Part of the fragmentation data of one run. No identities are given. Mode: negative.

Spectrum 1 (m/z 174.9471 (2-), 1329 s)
Peak m/z	Abundance
59.0133	47
78.9588	999
156.9443	28
174.9472	94

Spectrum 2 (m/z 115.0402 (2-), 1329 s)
Peak m/z	Abundance
59.0133	60
71.0135	291
71.0499	999
73.0294	25
73.0404	27
97.0295	107
100.5383	24
111.5573	23
115.0402	564
121.0553	23

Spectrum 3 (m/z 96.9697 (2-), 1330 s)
Peak m/z	Abundance
78.9588	999
96.9697	236

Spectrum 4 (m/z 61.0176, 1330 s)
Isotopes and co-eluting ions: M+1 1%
Peak m/z	Abundance
61.0176	999

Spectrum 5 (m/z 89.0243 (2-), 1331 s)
Peak m/z	Abundance
59.0133	56
59.1393	9
63.1476	11
66.4244	11
71.0135	16
89.0243	999
90.6961	10

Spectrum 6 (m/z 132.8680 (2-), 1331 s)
Peak m/z	Abundance
71.0135	396
72.9928	100
89.0243	91
115.0038	999
132.8680	725

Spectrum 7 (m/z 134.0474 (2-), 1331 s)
Peak m/z	Abundance
62.1988	6
67.2545	6
72.0168	32
88.3252	7
99.6038	6
107.0363	75
109.8240	7
116.0072	58
116.4021	6
134.0474	999

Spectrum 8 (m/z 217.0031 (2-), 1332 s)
Peak m/z	Abundance
59.0133	999
78.9588	114
96.9696	293
174.9927	431
217.0030	105

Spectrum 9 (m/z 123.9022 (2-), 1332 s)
Peak m/z	Abundance
77.9890	6
78.8157	5
80.0504	6
82.0296	7
87.9570	6
118.0438	6
123.9022	999
142.7820	5

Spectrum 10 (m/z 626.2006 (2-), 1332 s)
Peak m/z	Abundance
89.0243	538
101.0245	678
113.0245	808
119.0351	829
125.0245	566
161.0458	999
179.0564	958
221.0669	926
545.1732	433
707.2275	510

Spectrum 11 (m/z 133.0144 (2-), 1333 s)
Peak m/z	Abundance
71.0135	410
72.9928	116
89.0243	74
115.0038	999
133.0144	500

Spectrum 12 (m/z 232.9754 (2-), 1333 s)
Peak m/z	Abundance
59.0133	999
188.9857	57

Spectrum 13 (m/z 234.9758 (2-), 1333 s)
Peak m/z	Abundance
59.0133	999
131.9728	85
175.9628	63

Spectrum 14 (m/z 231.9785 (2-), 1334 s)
Peak m/z	Abundance
59.0133	999
187.9889	97

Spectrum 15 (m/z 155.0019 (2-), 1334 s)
Peak m/z	Abundance
68.0330	21
78.0753	21
78.9588	249
94.0492	21
96.9697	999
111.0091	22
136.9178	154
137.0611	23
138.0393	78
172.9586	28

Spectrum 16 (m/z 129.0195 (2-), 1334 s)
Peak m/z	Abundance
57.0340	164
59.0133	163
59.6134	21
83.0500	28
85.0294	999
85.0657	112
91.6331	22
110.2388	24
111.0453	92
129.0196	105

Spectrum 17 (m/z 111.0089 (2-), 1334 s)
Peak m/z	Abundance
61.6367	20
64.4692	24
67.0185	516
68.0138	28
71.9714	22
72.7432	22
78.9588	155
86.8064	23
102.0350	26
111.0088	999

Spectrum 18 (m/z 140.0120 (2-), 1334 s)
Peak m/z	Abundance
59.0133	52
78.9588	999
140.0120	93

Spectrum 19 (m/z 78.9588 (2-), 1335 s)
Peak m/z	Abundance
78.9588	999

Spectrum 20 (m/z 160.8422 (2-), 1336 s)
Peak m/z	Abundance
59.0132	11
73.0291	27
85.0294	7
99.0452	8
136.0002	6
160.8423	999
163.6168	5

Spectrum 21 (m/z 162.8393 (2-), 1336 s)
Peak m/z	Abundance
57.2513	5
73.0291	5
80.2715	5
119.0502	24
153.3862	5
162.8393	999
178.7325	6

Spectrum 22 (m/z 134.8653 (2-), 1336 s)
Peak m/z	Abundance
75.0084	9
91.0552	6
96.9696	8
134.8655	999

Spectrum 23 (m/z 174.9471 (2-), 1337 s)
Peak m/z	Abundance
59.0133	55
78.9588	999
174.9471	80

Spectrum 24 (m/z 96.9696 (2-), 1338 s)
Peak m/z	Abundance
78.9588	999
96.9696	231

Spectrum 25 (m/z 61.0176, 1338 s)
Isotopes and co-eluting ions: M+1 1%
Peak m/z	Abundance
61.0176	999

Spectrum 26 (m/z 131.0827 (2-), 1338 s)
Peak m/z	Abundance
83.0613	8
85.0659	6
85.0770	14
87.0451	39
91.6329	6
131.0827	999

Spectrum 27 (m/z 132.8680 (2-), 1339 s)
Peak m/z	Abundance
71.0135	427
72.9928	92
89.0243	82
96.9696	39
115.0038	999
132.8680	609

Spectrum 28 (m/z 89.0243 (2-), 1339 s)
Peak m/z	Abundance
52.3202	11
59.0132	51
60.9926	22
63.5286	12
71.0134	27
76.1542	11
78.4524	12
89.0243	999
97.8866	10
98.9919	13

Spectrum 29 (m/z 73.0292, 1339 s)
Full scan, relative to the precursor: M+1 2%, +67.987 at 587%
Peak m/z	Abundance
67.1767	11
73.0292	999

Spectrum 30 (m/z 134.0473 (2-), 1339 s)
Peak m/z	Abundance
65.0140	11
72.0167	33
85.1687	7
85.9351	7
92.0252	13
107.0250	16
107.0364	78
116.0072	131
134.0474	999
143.1947	8

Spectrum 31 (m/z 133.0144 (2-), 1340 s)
Peak m/z	Abundance
71.0135	405
72.9928	98
89.0243	67
96.9696	44
115.0038	999
133.0144	443

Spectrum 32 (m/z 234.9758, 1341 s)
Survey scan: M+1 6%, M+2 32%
Peak m/z	Abundance
59.0133	999
131.9727	97
175.9626	65

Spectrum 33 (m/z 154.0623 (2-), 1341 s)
Peak m/z	Abundance
72.0088	43
81.0456	42
93.0458	275
96.9696	60
108.0568	53
109.0409	33
110.0725	122
136.0518	89
137.0358	264
154.0624	999

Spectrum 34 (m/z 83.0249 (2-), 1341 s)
Peak m/z	Abundance
56.8732	8
65.0141	48
65.9981	20
68.0012	69
74.6681	9
80.5634	8
83.0249	999
86.2138	9
90.6936	9
102.6459	10

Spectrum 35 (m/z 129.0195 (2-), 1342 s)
Peak m/z	Abundance
57.0340	89
59.0133	165
85.0293	999
85.0657	70
111.0453	73
129.0193	106

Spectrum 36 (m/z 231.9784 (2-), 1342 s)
Peak m/z	Abundance
59.0133	999
187.9888	88

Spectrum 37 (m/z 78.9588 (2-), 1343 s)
Peak m/z	Abundance
78.9588	999

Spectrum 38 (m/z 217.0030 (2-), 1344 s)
Peak m/z	Abundance
59.0133	999
78.9589	99
96.9697	361
174.9927	423
217.0032	119

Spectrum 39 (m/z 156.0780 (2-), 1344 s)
Peak m/z	Abundance
96.9696	212
99.3350	37
100.8631	40
114.0562	688
114.8599	43
147.6871	45
147.9217	36
156.0781	999
173.0851	42
173.0994	42

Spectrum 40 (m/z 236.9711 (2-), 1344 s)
Peak m/z	Abundance
59.0133	999
78.9587	24
133.9683	106
177.9581	21

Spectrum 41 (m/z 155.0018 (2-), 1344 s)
Peak m/z	Abundance
78.9588	285
94.0492	46
96.9697	999
111.0088	40
111.0817	22
113.0608	31
135.7383	21
136.9176	141
137.5626	21
138.0391	83

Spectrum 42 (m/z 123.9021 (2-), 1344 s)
Peak m/z	Abundance
57.6171	6
66.8731	7
71.0825	7
104.0579	7
111.9435	6
123.9022	999
129.1339	7
131.3910	6
133.1544	7
141.4208	7

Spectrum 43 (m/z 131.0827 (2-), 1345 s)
Peak m/z	Abundance
65.3957	7
83.0612	13
85.0769	9
87.0450	13
113.0722	10
131.0827	999

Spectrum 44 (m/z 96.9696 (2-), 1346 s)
Peak m/z	Abundance
78.9588	999
96.9696	226

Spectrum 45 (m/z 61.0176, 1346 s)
Peak m/z	Abundance
60.9882	15
60.9926	8
61.0176	999

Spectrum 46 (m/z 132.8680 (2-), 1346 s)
Peak m/z	Abundance
71.0135	398
72.9928	99
89.0244	71
96.9697	43
115.0038	999
132.8681	581

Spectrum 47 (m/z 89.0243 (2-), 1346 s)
Peak m/z	Abundance
59.0133	111
60.9926	43
64.6281	15
65.1702	16
71.0134	23
71.9628	17
83.8733	17
84.1880	18
89.0243	999
101.0298	20

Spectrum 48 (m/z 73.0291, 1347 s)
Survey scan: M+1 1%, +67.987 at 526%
Peak m/z	Abundance
61.2551	13
62.0800	11
62.7197	13
63.8289	14
66.4387	11
73.0292	999

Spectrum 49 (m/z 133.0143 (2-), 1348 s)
Peak m/z	Abundance
71.0135	401
72.9928	102
89.0243	66
96.9697	50
115.0038	999
133.0144	462

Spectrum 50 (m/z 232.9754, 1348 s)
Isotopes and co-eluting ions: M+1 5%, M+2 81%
Peak m/z	Abundance
59.0133	999
188.9857	70

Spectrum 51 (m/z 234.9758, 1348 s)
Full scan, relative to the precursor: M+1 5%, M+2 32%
Peak m/z	Abundance
59.0133	999
131.9728	90
175.9627	82

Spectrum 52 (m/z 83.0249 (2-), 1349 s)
Peak m/z	Abundance
53.3486	17
65.0140	93
68.0011	46
83.0249	999
84.8901	16
86.5572	17
89.7496	17
91.6318	30
91.6343	28
100.6640	18

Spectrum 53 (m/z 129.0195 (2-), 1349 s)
Peak m/z	Abundance
57.0340	89
59.0133	199
83.0500	30
85.0294	999
85.0657	112
111.0452	126
112.4989	20
129.0195	126

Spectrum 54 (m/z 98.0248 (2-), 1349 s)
Peak m/z	Abundance
53.3824	11
60.7794	12
62.2374	11
70.0294	17
78.9587	15
80.0140	13
85.0156	12
98.0248	999
106.3954	12
116.6267	13

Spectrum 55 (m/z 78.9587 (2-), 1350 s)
Peak m/z	Abundance
62.9636	7
78.9588	999

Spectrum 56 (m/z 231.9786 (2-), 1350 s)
Peak m/z	Abundance
59.0133	999
187.9888	88

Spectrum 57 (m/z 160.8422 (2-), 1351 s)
Peak m/z	Abundance
54.9928	14
59.0133	26
73.0291	69
91.6324	22
103.1604	14
113.5299	14
119.3600	14
127.6633	16
143.0830	16
160.8423	999

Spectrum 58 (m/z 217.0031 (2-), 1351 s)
Peak m/z	Abundance
59.0133	999
78.9588	103
96.9696	223
145.0986	69
174.9927	447
217.0038	126

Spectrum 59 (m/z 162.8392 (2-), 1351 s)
Peak m/z	Abundance
73.3697	8
82.0406	9
91.6336	9
108.8959	9
117.1181	8
119.0504	51
119.9928	8
160.6599	8
162.8393	999
184.2912	8

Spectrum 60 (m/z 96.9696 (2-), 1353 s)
Peak m/z	Abundance
78.9588	999
96.9697	237

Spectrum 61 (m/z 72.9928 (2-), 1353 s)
Peak m/z	Abundance
52.2629	31
53.7597	31
60.9800	33
63.0454	31
65.3865	30
69.0091	30
69.0641	29
70.5638	29
72.9928	999
88.5361	38

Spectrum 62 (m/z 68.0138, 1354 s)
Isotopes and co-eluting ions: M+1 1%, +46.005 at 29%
Peak m/z	Abundance
50.0030	537
65.9981	19
68.0138	999

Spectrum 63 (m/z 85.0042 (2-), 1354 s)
Peak m/z	Abundance
54.4552	23
56.8314	28
57.0340	28
57.9929	61
75.2699	25
77.8755	26
85.0042	999

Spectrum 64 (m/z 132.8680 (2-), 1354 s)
Peak m/z	Abundance
71.0135	385
72.9928	78
89.0243	78
96.9697	41
115.0038	999
132.8680	930

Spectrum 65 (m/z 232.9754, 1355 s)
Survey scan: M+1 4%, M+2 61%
Peak m/z	Abundance
59.0133	999
188.9858	66

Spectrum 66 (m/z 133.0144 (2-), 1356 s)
Peak m/z	Abundance
71.0135	362
72.9928	112
89.0244	67
115.0038	999
133.0144	461

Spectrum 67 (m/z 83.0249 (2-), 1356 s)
Peak m/z	Abundance
50.0474	11
51.5201	11
65.0141	30
68.0012	67
83.0249	999
91.0762	13
91.6327	33
93.2010	13
99.7711	13

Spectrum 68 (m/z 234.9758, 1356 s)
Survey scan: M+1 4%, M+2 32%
Peak m/z	Abundance
59.0133	999
131.9727	73
175.9628	69

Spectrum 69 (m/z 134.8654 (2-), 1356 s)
Peak m/z	Abundance
96.9697	6
117.0080	7
134.8655	999

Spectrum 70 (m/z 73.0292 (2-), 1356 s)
Peak m/z	Abundance
51.0958	11
56.0819	12
73.0292	999
74.8434	14
78.7087	13
80.6233	15
84.4854	15
85.1004	13
89.7169	13

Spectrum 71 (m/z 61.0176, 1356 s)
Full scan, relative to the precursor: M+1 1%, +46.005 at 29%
Peak m/z	Abundance
60.9881	33
60.9925	16
61.0176	999

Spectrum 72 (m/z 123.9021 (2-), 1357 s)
Peak m/z	Abundance
65.9466	6
82.0296	7
82.0409	14
84.4699	6
103.7366	6
103.7722	6
115.5311	6
123.9022	999
133.9415	6
136.5337	7

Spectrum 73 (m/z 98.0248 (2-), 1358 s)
Peak m/z	Abundance
64.1446	11
73.3422	13
75.1246	11
78.3023	11
79.9631	15
80.9845	15
81.5427	12
98.0248	999
99.6932	12
119.2226	13

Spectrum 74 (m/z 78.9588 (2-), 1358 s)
Peak m/z	Abundance
62.9636	5
78.9588	999

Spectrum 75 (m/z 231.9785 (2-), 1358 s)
Peak m/z	Abundance
59.0133	999
187.9889	99

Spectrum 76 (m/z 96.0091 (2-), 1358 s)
Peak m/z	Abundance
52.0186	46
65.7608	43
68.0138	542
76.5970	46
77.5086	46
77.9693	218
78.9588	317
91.7345	44
96.0091	999
102.9887	53

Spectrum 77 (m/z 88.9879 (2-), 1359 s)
Peak m/z	Abundance
59.0133	999
60.9926	478
61.0445	62
64.7696	67
83.3155	68
87.0088	91
88.9880	342
96.1529	73
102.4602	78
105.0973	89

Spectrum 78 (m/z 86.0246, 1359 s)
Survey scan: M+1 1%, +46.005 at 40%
Peak m/z	Abundance
52.8129	63
59.6161	105
66.7068	83
69.3066	83
71.8742	74
81.4001	78
83.7085	70
86.0246	999

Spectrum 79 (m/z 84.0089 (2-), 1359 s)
Peak m/z	Abundance
51.3114	723
55.0142	645
68.1876	720
68.3772	768
69.8349	999
71.9581	678
77.8671	728
79.1045	676
85.8663	792
90.5037	890

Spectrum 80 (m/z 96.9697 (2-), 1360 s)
Peak m/z	Abundance
78.9588	999
96.9697	228

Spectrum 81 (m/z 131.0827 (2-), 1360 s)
Peak m/z	Abundance
83.0612	8
85.0657	6
85.0769	6
87.0451	33
131.0827	999

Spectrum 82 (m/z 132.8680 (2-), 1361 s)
Peak m/z	Abundance
71.0135	380
72.9928	82
89.0243	68
96.9695	25
115.0038	861
132.8680	999

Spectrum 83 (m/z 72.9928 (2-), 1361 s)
Peak m/z	Abundance
56.5905	20
56.7480	18
72.9928	999

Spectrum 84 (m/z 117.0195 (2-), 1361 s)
Peak m/z	Abundance
59.0132	33
73.0292	999
99.0089	79
117.0195	267

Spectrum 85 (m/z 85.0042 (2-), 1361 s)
Peak m/z	Abundance
57.9929	111
63.6302	12
66.6867	12
66.8738	14
67.2805	13
67.7153	14
70.8407	12
73.8005	12
85.0042	999
103.7195	11

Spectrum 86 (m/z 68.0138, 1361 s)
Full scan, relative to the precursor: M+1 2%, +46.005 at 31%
Peak m/z	Abundance
50.0030	540
65.9981	22
68.0138	999

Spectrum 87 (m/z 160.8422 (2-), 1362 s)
Peak m/z	Abundance
59.0133	16
70.1164	8
73.0291	52
88.1331	8
94.5557	8
99.0451	14
108.9212	8
116.9494	11
131.0355	9
160.8423	999

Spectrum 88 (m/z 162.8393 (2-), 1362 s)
Peak m/z	Abundance
51.2533	13
84.5713	17
104.5886	15
109.4395	13
109.8866	13
118.3614	15
125.7549	20
154.9009	16
162.8393	999

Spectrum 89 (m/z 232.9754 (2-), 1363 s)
Peak m/z	Abundance
59.0133	999
188.9858	65

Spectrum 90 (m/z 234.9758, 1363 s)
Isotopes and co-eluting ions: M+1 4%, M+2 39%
Peak m/z	Abundance
59.0133	999
131.9728	68
175.9628	67

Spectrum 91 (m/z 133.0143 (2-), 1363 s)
Peak m/z	Abundance
71.0135	407
72.9928	91
89.0243	70
96.9697	36
115.0038	999
133.0144	515

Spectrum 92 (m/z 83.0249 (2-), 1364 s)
Peak m/z	Abundance
56.0227	13
65.0141	64
65.9981	20
66.5833	14
68.0012	76
80.6549	13
83.0249	999
85.7265	14
94.2404	13
100.7508	14

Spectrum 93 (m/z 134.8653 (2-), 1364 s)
Peak m/z	Abundance
75.0085	6
134.8655	999

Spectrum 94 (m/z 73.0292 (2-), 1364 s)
Peak m/z	Abundance
58.3982	18
59.3415	20
63.3165	19
65.2277	17
71.3895	20
73.0292	999
74.6358	21
75.2183	23
89.4567	20

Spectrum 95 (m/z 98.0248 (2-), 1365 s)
Peak m/z	Abundance
53.0525	11
69.9717	11
74.8308	11
82.8334	11
84.4838	12
84.5409	11
90.6779	12
91.6331	43
94.2885	11
98.0248	999

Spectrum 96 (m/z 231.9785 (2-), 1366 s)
Peak m/z	Abundance
59.0133	999
187.9891	78

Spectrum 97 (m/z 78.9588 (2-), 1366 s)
Peak m/z	Abundance
62.9636	7
78.9588	999
91.6338	8

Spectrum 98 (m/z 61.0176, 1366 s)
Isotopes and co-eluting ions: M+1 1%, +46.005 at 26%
Peak m/z	Abundance
60.9881	49
60.9925	28
61.0176	999

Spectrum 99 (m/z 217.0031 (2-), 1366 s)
Peak m/z	Abundance
59.0133	999
78.9587	83
96.9696	183
145.0984	27
174.9927	530
217.0034	95

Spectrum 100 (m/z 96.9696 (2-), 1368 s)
Peak m/z	Abundance
78.9588	999
96.9696	218

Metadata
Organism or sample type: Mus musculus
Acquired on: Thermo Exactive Plus Orbitrap
Genotype: wild type
Method: HILIC, negative mode
Time: 9 h
Treatment: LPS
Material: bone marrow-derived macrophages
Sample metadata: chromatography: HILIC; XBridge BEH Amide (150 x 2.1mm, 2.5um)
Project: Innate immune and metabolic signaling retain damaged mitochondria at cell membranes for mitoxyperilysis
